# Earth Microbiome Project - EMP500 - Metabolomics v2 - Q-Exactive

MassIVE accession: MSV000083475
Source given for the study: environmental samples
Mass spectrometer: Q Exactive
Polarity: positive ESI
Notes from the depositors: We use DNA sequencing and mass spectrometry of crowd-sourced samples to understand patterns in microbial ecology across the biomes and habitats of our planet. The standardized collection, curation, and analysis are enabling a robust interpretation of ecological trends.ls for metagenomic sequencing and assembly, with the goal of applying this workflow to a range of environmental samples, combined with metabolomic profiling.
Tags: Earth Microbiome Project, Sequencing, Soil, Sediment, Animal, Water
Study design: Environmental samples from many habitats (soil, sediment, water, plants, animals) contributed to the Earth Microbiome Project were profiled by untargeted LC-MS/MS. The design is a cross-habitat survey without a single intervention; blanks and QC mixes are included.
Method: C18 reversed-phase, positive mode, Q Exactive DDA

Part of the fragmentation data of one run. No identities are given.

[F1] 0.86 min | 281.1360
72.0810 14, 120.0814 7, 136.0758 12, 201.0750 8, 281.1353 100

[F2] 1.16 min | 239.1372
80.9035 6, 89.0596 21, 133.0865 8, 192.0936 7, 239.1365 100

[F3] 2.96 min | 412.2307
184.0731 1, 309.1674 17, 325.1622 100, 353.1574 3, 412.2328 24

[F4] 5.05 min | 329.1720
55.0184 5, 55.0548 6, 57.0704 5, 67.0546 10, 69.0703 9, 79.0545 7, 81.0700 15, 83.0856 8, 91.0543 7, 93.0700 10, 95.0856 13, 97.0648 5, 105.0699 5, 107.0856 10, 109.1011 9, 111.0805 7, 119.0853 8, 121.1015 9, 131.0854 6, 133.1012 7, 135.1167 7, 145.1010 5, 159.1169 7, 173.1328 5, 257.0444 7, 275.2019 9, 293.2111 7, 329.1727 100

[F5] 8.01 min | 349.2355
51.0298 2, 67.0548 4, 81.0700 4, 95.0855 5, 107.0853 4, 121.1016 4, 154.1302 4, 165.1283 4, 349.2346 100

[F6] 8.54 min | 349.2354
58.9443 4, 325.7387 6, 349.2347 100

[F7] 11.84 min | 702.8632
90.9766 43, 158.9641 56, 226.9514 100, 294.9384 5, 362.9266 14, 430.9133 3, 662.4658 1

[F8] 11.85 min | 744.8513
64.9778 45, 73.0174 1, 90.9765 4, 158.9637 4, 200.9521 100, 226.9518 4, 336.9267 29, 404.9151 4

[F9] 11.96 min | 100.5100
55.9350 2, 56.9427 2, 57.9353 16, 58.9331 1, 58.9432 6, 58.9610 2, 59.0609 9, 59.9307 100, 60.0448 1, 72.9374 31, 74.9356 1, 75.9456 7, 76.9332 2, 79.9966 1, 88.0044 2, 89.0020 65, 90.9477 23, 93.9559 8, 94.9434 1, 95.9511 1, 97.0095 2, 98.0072 33, 98.9613 1

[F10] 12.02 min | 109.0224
51.9405 1, 67.0545 1, 67.9352 67, 68.9428 2, 70.9420 2, 72.9373 4, 74.9978 2, 77.0013 14, 85.9455 4, 86.0064 100, 87.0041 1, 88.9523 2, 90.9477 4, 95.0116 9, 103.9559 2, 106.9627 1

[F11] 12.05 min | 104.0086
58.0656 3, 60.0812 1, 60.9582 1, 60.9869 5, 62.9295 48, 78.9972 14, 97.0076 100, 99.0032 9

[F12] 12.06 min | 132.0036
60.0812 2, 62.9295 40, 72.9374 100, 73.0287 5, 80.9928 2, 88.0043 84, 89.0019 35, 90.9032 44, 90.9477 86, 97.0095 40, 98.0072 17, 99.0032 33, 100.0144 3, 100.0240 4, 103.9555 3, 104.0087 2, 106.0150 2, 108.9137 6, 108.9582 25, 113.9636 86, 115.9640 14, 116.9719 4, 117.9594 4, 118.0345 2, 121.9661 39, 122.0191 68, 126.9243 4, 132.0033 2

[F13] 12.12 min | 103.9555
58.0656 3, 60.9580 1, 60.9869 5, 62.9295 32, 78.9972 16, 97.0076 100, 99.0033 9

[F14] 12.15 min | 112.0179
53.9396 1, 70.9421 100, 88.0042 2, 88.9524 78, 89.0019 27, 98.0072 14, 106.9629 21

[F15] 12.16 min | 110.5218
69.9336 2, 72.9374 3, 77.9989 15, 87.0041 100, 88.0042 15, 90.9477 3, 96.0093 9, 97.0095 7, 99.0133 1, 108.9584 2
